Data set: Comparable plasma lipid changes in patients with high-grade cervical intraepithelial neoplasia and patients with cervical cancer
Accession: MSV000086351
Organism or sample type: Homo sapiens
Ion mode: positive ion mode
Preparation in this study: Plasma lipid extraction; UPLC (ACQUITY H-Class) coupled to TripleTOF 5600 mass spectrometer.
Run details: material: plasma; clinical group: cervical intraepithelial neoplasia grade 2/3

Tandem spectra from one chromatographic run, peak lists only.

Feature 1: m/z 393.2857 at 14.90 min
m/z 149.0224 | 15 / 149.0258 | 23 / 150.0209 | 15 / 150.0296 | 23 / 151.0333 | 23 / 168.0360 | 23 / 279.1550 | 15 / 280.1592 | 23 / 281.1604 | 23 / 393.2871 | 100.

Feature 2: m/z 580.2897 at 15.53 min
m/z 301.1385 | 58 / 301.1434 | 100 / 301.1508 | 37 / 302.1348 | 47 / 302.1421 | 69 / 302.1470 | 58 / 302.1544 | 58 / 580.2825 | 37 / 580.2961 | 90.

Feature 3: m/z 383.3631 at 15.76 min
m/z 285.2672 | 24 / 301.1364 | 100 / 383.3593 | 87.

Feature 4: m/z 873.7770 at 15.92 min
m/z 873.5339 | 8 / 873.6258 | 17 / 873.6383 | 13 / 873.6467 | 13 / 873.6634 | 26 / 873.6968 | 26 / 873.7051 | 39 / 873.7219 | 44 / 873.7302 | 61 / 873.7385 | 57 / 873.7511 | 52 / 873.7594 | 66 / 873.7678 | 100 / 873.7803 | 43 / 873.7928 | 34 / 873.8054 | 30 / 873.8137 | 39 / 873.8513 | 13.

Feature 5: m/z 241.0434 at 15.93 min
m/z 139.9962 | 31 / 181.0194 | 47 / 181.0232 | 69 / 181.0270 | 47 / 181.9807 | 31 / 182.9903 | 21 / 241.0431 | 100.

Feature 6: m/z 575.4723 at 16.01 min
m/z 59.0706 | 21 / 575.4699 | 58 / 575.4800 | 100.

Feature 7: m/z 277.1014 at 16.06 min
m/z 59.0634 | 4 / 158.0076 | 9 / 217.0453 | 9 / 219.0022 | 17 / 277.1034 | 100.

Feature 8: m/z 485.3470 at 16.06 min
m/z 59.0602 | 30 / 59.0667 | 30 / 59.0710 | 30 / 184.1662 | 20 / 485.3461 | 60 / 485.3523 | 100.

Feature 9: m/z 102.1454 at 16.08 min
m/z 58.0675 | 25 / 60.0479 | 100 / 60.0851 | 94 / 74.0993 | 57.

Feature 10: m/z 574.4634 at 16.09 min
m/z 59.0598 | 18 / 59.0685 | 18 / 557.2468 | 9 / 557.4303 | 9 / 574.4610 | 100.

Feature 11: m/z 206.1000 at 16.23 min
m/z 146.9187 | 10 / 149.0172 | 26 / 149.0206 | 42 / 149.0258 | 53 / 150.0244 | 100 / 150.0278 | 100 / 187.9952 | 10.

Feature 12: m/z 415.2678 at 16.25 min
m/z 59.0587 | 5 / 355.0648 | 11 / 415.2650 | 67 / 415.2736 | 100.
